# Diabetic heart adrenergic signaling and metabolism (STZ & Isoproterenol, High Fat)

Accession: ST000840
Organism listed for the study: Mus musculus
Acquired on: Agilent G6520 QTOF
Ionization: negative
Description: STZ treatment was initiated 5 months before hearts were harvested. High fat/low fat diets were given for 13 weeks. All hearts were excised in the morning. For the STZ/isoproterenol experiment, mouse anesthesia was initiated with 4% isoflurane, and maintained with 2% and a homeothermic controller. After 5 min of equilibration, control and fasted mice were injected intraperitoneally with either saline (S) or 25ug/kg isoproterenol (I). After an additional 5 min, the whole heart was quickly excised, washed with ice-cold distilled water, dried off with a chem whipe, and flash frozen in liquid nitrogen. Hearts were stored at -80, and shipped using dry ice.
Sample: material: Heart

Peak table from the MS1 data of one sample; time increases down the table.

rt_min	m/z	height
5.64	637.208	6.9e2
5.66	249.038	1.0e3
5.66	889.961	6.2e2
5.67	274.054	7.6e2
5.67	241.218	6.3e2
5.67	259.920	5.9e2
5.71	442.133	1.3e3
5.72	173.956	7.3e2
5.74	828.988	5.8e2
5.76	210.933	7.6e2
5.76	1019.960	7.1e2
5.76	380.974	6.8e2
5.77	991.953	1.2e3
5.77	325.026	1.2e3
5.77	519.112	5.6e2
5.79	325.029	1.2e3
5.79	868.605	7.2e2
5.79	444.134	7.2e2
5.81	315.258	9.9e2
5.81	330.920	9.8e2
5.81	749.595	6.5e2
5.82	291.086	1.2e3
5.82	152.940	7.0e2
5.82	176.983	6.6e2
5.82	230.990	6.0e2
5.84	198.955	9.5e2
5.84	603.961	6.4e2
5.86	136.933	9.9e2
5.86	637.205	6.5e2
5.89	406.161	9.9e2
5.91	208.071	1.2e3
5.91	407.163	6.5e2
5.92	367.243	9.4e2
5.94	406.159	1.2e3
5.94	177.043	9.9e2
5.94	198.958	7.9e2
5.94	380.972	5.7e2
5.95	171.138	8.7e2
5.95	174.059	8.6e2
5.95	332.269	6.6e2
5.97	249.037	8.6e2
5.97	637.211	6.5e2
5.97	265.031	5.9e2
6.00	120.039	9.9e2
6.02	828.985	5.7e2
6.04	289.123	1.0e3
6.05	272.884	8.6e2
6.05	196.903	7.4e2
6.05	685.606	6.6e2
6.07	210.929	7.5e2
6.09	136.936	1.1e3
6.09	210.932	7.4e2
6.09	176.985	7.3e2
6.09	647.461	6.5e2
6.09	263.009	5.8e2
6.10	325.030	1.0e3
6.14	713.625	8.6e2
6.14	284.266	7.4e2
6.14	274.052	6.8e2
6.14	444.134	6.5e2
6.17	981.305	6.4e2
6.19	281.248	8.8e2
6.19	312.907	8.0e2
6.19	98.953	5.7e2
6.20	177.041	1.2e3
6.20	284.271	7.5e2
6.20	637.204	6.3e2
6.22	233.043	8.5e2
6.24	749.595	7.2e2
6.24	699.498	6.1e2
6.24	1015.982	5.7e2
6.25	291.089	1.2e3
6.25	259.923	8.2e2
6.25	1018.966	5.7e2
6.27	637.216	9.2e2
6.27	274.056	7.6e2
6.27	367.241	7.2e2
6.29	336.898	5.8e2
6.30	868.612	6.2e2
6.30	241.217	5.6e2
6.32	674.486	8.7e2
6.32	227.202	7.9e2
6.32	713.621	7.5e2
6.32	263.005	5.7e2
6.34	199.804	1.1e3
6.34	828.993	5.9e2
6.37	102.977	9.5e2
6.37	685.613	6.7e2
6.40	208.072	1.1e3
6.40	176.983	7.4e2
6.42	248.974	1.1e3
6.42	713.628	8.5e2
6.44	136.933	8.5e2
6.44	380.975	6.8e2
6.44	265.147	6.7e2
6.44	330.976	6.7e2
6.45	249.037	9.5e2
6.45	691.976	8.8e2
6.45	198.957	7.9e2
6.45	444.132	6.5e2
6.45	329.094	6.1e2
6.47	160.844	6.7e2
6.47	227.204	6.3e2
6.49	312.912	9.8e2
6.52	332.272	6.9e2
6.52	259.919	5.7e2
6.54	275.107	1.1e3
6.54	120.038	7.7e2
6.54	845.602	5.8e2
6.55	389.308	9.0e2
6.57	325.030	1.1e3
6.58	367.246	7.0e2
6.58	871.632	6.5e2
6.58	336.897	5.6e2
6.62	465.133	8.4e2
6.62	868.603	6.7e2
6.63	136.936	1.0e3
6.65	674.483	8.3e2
6.65	280.986	7.6e2
6.67	345.095	6.7e2
6.68	227.200	6.2e2
6.70	442.134	9.4e2
6.70	345.089	6.7e2
6.70	380.978	5.8e2
6.72	281.250	7.9e2
6.72	685.607	6.4e2
6.73	210.932	7.6e2
6.73	519.110	6.4e2
6.73	313.146	6.1e2
6.77	330.917	6.8e2
6.78	444.132	5.6e2
6.80	613.899	6.7e2
6.83	422.230	1.2e3
6.83	314.905	6.6e2
6.83	234.924	6.3e2
6.85	195.812	1.2e3
6.85	284.267	8.4e2
6.85	800.617	7.2e2
6.85	647.465	7.1e2
6.85	230.986	6.9e2
6.87	637.207	8.1e2
6.87	265.031	6.6e2
6.88	312.909	9.4e2
6.88	259.922	7.4e2
6.88	330.979	6.6e2
6.90	845.611	6.8e2
6.92	263.008	6.0e2
6.93	286.912	1.0e3
6.95	327.028	6.3e2
6.97	120.038	7.4e2
6.97	749.602	6.4e2
6.97	171.134	6.1e2
6.98	345.095	6.5e2
7.00	217.106	5.8e2
7.02	289.061	1.2e3
7.02	128.035	6.1e2
7.03	230.916	7.3e2
7.03	613.904	5.7e2
7.07	249.036	1.0e3
7.07	316.881	7.7e2
7.07	174.060	7.3e2
7.07	111.000	6.8e2
7.08	177.041	1.0e3
7.10	817.577	9.2e2
7.10	120.039	8.3e2
7.10	196.905	7.2e2
7.10	263.010	6.9e2
7.10	160.842	6.8e2
7.12	367.243	8.2e2
7.13	146.029	1.1e3
7.13	868.609	7.1e2
7.13	1019.966	5.9e2
7.17	871.625	5.7e2
7.18	275.107	8.0e2
7.18	345.171	7.2e2
7.18	723.496	7.2e2
7.18	330.972	6.3e2
7.20	173.957	6.3e2
7.21	270.208	1.1e3
7.21	233.046	1.1e3
7.21	284.270	7.2e2
7.28	938.994	8.4e2
7.30	272.884	1.2e3
7.30	406.160	1.1e3
7.31	265.031	5.7e2
7.31	877.947	5.7e2
7.35	227.203	7.0e2
7.36	465.126	9.6e2
7.36	230.987	6.1e2
7.36	174.955	6.0e2
7.38	152.939	6.9e2
7.38	134.974	6.0e2
7.40	249.039	8.2e2
7.40	713.622	7.5e2
7.40	332.270	7.0e2
7.40	699.494	6.5e2
7.45	330.921	9.3e2
7.45	785.625	7.5e2
7.45	613.904	6.3e2
7.46	345.090	6.4e2
